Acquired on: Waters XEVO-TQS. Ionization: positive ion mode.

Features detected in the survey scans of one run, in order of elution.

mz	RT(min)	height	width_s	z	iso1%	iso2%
570.899	9.63	2.3e7	24	-	-	-
571.411	9.63	2.3e7	25	-	-	-
569.875	9.63	2.3e7	22	-	-	-
571.091	9.63	2.1e7	25	-	-	-
571.347	9.65	2.2e7	20	-	-	-
571.027	9.65	2.0e7	16	-	-	-
571.539	9.68	2.0e7	22	-	-	-
571.603	9.68	1.9e7	21	-	-	-
570.835	9.70	2.6e7	32	-	-	-
571.283	9.70	2.2e7	16	-	-	-
571.155	9.70	2.2e7	25	-	-	-
570.963	9.70	2.1e7	16	-	-	-
571.219	9.70	2.0e7	22	-	-	-
358.505	9.70	1.6e7	12	-	-	-
571.475	9.76	2.1e7	25	-	-	-
358.633	9.76	1.6e7	7	-	-	-
358.761	9.79	1.8e7	10	-	-	-
687.395	9.83	2.0e7	25	-	-	-
761.899	9.87	1.6e7	20	-	-	-
687.843	9.96	1.6e7	11	-	-	-
835.506	10.03	1.7e7	13	-	-	-
687.459	10.05	1.7e7	25	-	-	-
798.703	10.05	1.7e7	21	-	-	-
613.081	10.07	1.7e7	10	-	-	-
687.267	10.09	2.2e7	87	-	-	-
835.442	10.09	1.7e7	21	-	-	-
796.207	10.14	1.9e7	13	-	-	-
683.298	10.16	2.0e7	42	-	-	-
796.335	10.19	2.0e7	16	-	-	-
796.527	10.21	1.9e7	15	-	-	-
796.591	10.21	1.8e7	15	-	-	-
796.271	10.23	2.0e7	17	-	-	-
822.385	10.25	1.9e7	12	-	-	-
810.480	10.25	1.9e7	13	-	-	-
822.449	10.25	1.8e7	9	-	-	-
687.395	10.25	1.7e7	11	-	-	-
761.259	10.25	1.7e7	11	-	-	-
822.577	10.25	1.6e7	11	-	-	-
687.331	10.27	2.0e7	64	-	-	-
796.399	10.27	1.9e7	21	-	-	-
810.352	10.27	1.9e7	20	-	-	-
822.321	10.27	1.8e7	10	-	-	-
796.655	10.27	1.7e7	13	-	-	-
537.549	10.27	1.7e7	13	-	-	-
822.513	10.32	1.7e7	7	-	-	-
268.306	10.36	1.8e7	66	-	-	-
810.096	10.36	1.6e7	12	-	-	-
810.224	10.38	1.8e7	7	-	-	-
541.902	10.38	1.8e7	57	-	-	-
757.291	10.40	1.9e7	10	-	-	-
536.909	10.43	2.6e7	176	-	-	-
537.229	10.45	2.7e7	162	-	-	-
538.126	10.45	1.9e7	9	-	-	-
824.433	10.45	1.6e7	15	-	-	-
402.355	10.49	1.8e7	22	-	-	-
613.273	10.52	1.8e7	7	-	-	-
612.889	10.54	2.3e7	160	-	-	-
402.419	10.54	1.8e7	13	-	-	-
460.159	10.54	1.7e7	23	-	-	-
537.421	10.58	2.0e7	101	-	-	-
267.986	10.63	1.5e7	15	-	-	-
612.505	10.67	2.6e7	187	-	-	-
537.805	10.67	2.1e7	128	-	-	-
683.298	10.67	1.9e7	35	-	-	-
536.845	10.69	2.7e7	177	-	-	-
536.781	10.69	2.7e7	166	-	-	-
612.633	10.69	2.2e7	165	-	-	-
516.682	10.69	1.7e7	46	-	-	-
537.357	10.72	2.2e7	122	-	-	-
542.606	10.72	2.0e7	42	-	-	-
402.291	10.72	1.7e7	13	-	-	-
536.717	10.74	2.6e7	168	-	-	-
537.613	10.74	2.1e7	79	-	-	-
268.050	10.74	1.8e7	22	-	-	-
460.480	10.74	1.7e7	15	-	-	-
268.434	10.74	1.7e7	8	-	-	-
326.241	10.76	1.8e7	9	-	-	-
612.953	10.78	2.4e7	169	-	-	-
537.485	10.78	2.1e7	115	-	-	-
613.081	10.78	2.1e7	122	-	-	-
687.331	10.80	2.0e7	10	-	-	-
268.370	10.80	1.8e7	16	-	-	-
537.037	10.81	2.9e7	158	-	-	-
536.653	10.81	2.6e7	164	-	-	-
834.738	10.81	1.6e7	22	-	-	-
536.525	10.83	2.6e7	173	-	-	-
612.761	10.83	2.3e7	164	-	-	-
537.293	10.83	2.3e7	144	-	-	-
334.756	10.85	1.7e7	15	-	-	-
609.305	10.87	1.8e7	31	-	-	-
834.546	10.87	1.8e7	12	-	-	-
613.273	10.87	1.8e7	47	-	-	-
612.569	10.89	2.3e7	180	-	-	-
537.934	10.89	2.1e7	111	-	-	-
537.869	10.89	2.0e7	111	-	-	-
537.742	10.90	2.0e7	87	-	-	-
613.209	10.90	1.9e7	129	-	-	-
326.305	10.90	1.5e7	10	-	-	-
535.437	10.94	2.5e7	180	-	-	-
537.549	10.94	2.0e7	105	-	-	-
612.441	10.96	2.8e7	184	-	-	-
831.346	10.96	1.7e7	13	-	-	-
402.035	10.96	1.6e7	9	-	-	-
761.195	10.96	1.6e7	5	-	-	-
570.067	10.98	2.0e7	71	-	-	-
268.306	10.98	1.8e7	54	-	-	-
612.825	11.00	2.5e7	168	-	-	-
613.145	11.00	2.1e7	138	-	-	-
537.998	11.00	2.1e7	102	-	-	-
538.254	11.00	1.8e7	35	-	-	-
402.355	11.00	1.8e7	14	-	-	-
612.697	11.01	2.2e7	152	-	-	-
402.163	11.07	1.6e7	12	-	-	-
537.165	11.09	2.6e7	161	-	-	-
613.017	11.09	2.2e7	162	-	-	-
268.434	11.09	1.7e7	8	-	-	-
538.126	11.11	1.9e7	91	-	-	-
538.190	11.14	2.0e7	75	-	-	-
536.589	11.16	2.5e7	172	-	-	-
761.131	11.16	1.7e7	8	-	-	-
537.677	11.20	1.9e7	108	-	-	-
268.050	11.23	1.8e7	15	-	-	-
268.370	11.31	1.7e7	5	-	-	-
457.663	11.32	1.5e7	20	-	-	-
326.305	11.32	1.5e7	17	-	-	-
268.114	11.34	1.8e7	55	-	-	-
541.902	11.38	1.4e7	12	-	-	-
570.003	11.40	1.6e7	11	-	-	-
687.267	11.41	1.7e7	36	-	-	-
570.771	11.41	1.7e7	7	-	-	-
402.355	11.41	1.6e7	22	-	-	-
268.434	11.45	1.5e7	12	-	-	-
487.941	11.45	1.5e7	17	-	-	-
488.005	11.45	1.4e7	11	-	-	-
268.370	11.47	1.6e7	24	-	-	-
542.670	11.47	1.4e7	13	-	-	-
326.113	11.49	1.4e7	9	-	-	-
401.971	11.49	1.4e7	12	-	-	-
267.922	11.58	1.4e7	15	-	-	-
402.483	11.61	1.4e7	26	-	-	-
538.254	11.63	1.4e7	15	-	-	-
516.746	11.65	1.3e7	10	-	-	-
613.273	11.67	1.5e7	28	-	-	-
570.003	11.71	1.5e7	32	-	-	-
541.902	11.72	1.3e7	19	-	-	-
609.305	11.76	1.4e7	10	-	-	-
326.177	11.82	1.5e7	86	-	-	-
457.663	11.83	1.6e7	17	-	-	-
760.939	11.83	1.4e7	19	-	-	-
460.608	11.85	1.5e7	32	-	-	-
570.835	11.85	1.4e7	13	-	-	-
570.771	11.85	1.3e7	9	-	-	-
268.434	11.91	1.7e7	37	-	-	-
485.700	11.92	1.5e7	40	-	-	-
609.305	11.94	1.4e7	7	-	-	-
761.003	12.00	1.4e7	17	-	-	-
267.922	12.07	1.2e7	13	-	-	-
537.613	12.09	1.4e7	7	-	-	-
267.986	12.12	1.6e7	38	-	-	-
760.747	12.12	1.5e7	23	-	-	-
516.746	12.12	1.4e7	15	-	-	-
761.131	12.16	1.3e7	5	-	-	-
305.692	12.18	1.3e7	22	-	-	-
268.114	12.20	1.6e7	56	-	-	-
760.939	12.25	1.5e7	15	-	-	-
537.934	12.33	1.2e7	10	-	-	-
542.670	12.34	1.4e7	8	-	-	-
760.875	12.36	1.4e7	13	-	-	-
761.067	12.36	1.4e7	12	-	-	-
834.290	12.38	1.5e7	57	-	-	-
267.922	12.38	1.3e7	9	-	-	-
761.003	12.43	1.5e7	42	-	-	-
460.608	12.43	1.5e7	8	-	-	-
613.145	12.51	1.2e7	9	-	-	-
326.049	12.54	1.6e7	15	-	-	-
401.971	12.54	1.6e7	47	-	-	-
326.561	12.54	1.5e7	19	-	-	-
541.902	12.56	1.4e7	33	-	-	-
487.941	12.60	1.6e7	95	-	-	-
326.626	12.60	1.4e7	12	-	-	-
488.453	12.62	1.3e7	8	-	-	-
570.003	12.63	1.7e7	70	-	-	-
267.986	12.65	1.4e7	22	-	-	-
760.683	12.69	1.6e7	68	-	-	-
402.548	12.69	1.4e7	13	-	-	-
488.005	12.69	1.4e7	17	-	-	-
760.939	12.71	1.5e7	11	-	-	-
612.825	12.71	1.2e7	11	-	-	-
760.875	12.73	1.5e7	35	-	-	-
460.672	12.73	1.4e7	7	-	-	-
326.049	12.74	1.5e7	22	-	-	-
536.717	12.74	1.3e7	5	-	-	-
834.354	12.76	1.5e7	21	-	-	-
569.939	12.78	1.4e7	11	-	-	-
570.771	12.78	1.4e7	42	-	-	-
268.114	12.82	1.6e7	21	-	-	-
402.483	12.83	1.6e7	25	-	-	-
485.700	12.85	2.0e7	17	-	-	-
571.283	12.85	1.4e7	10	-	-	-
401.907	12.85	1.4e7	8	-	-	-
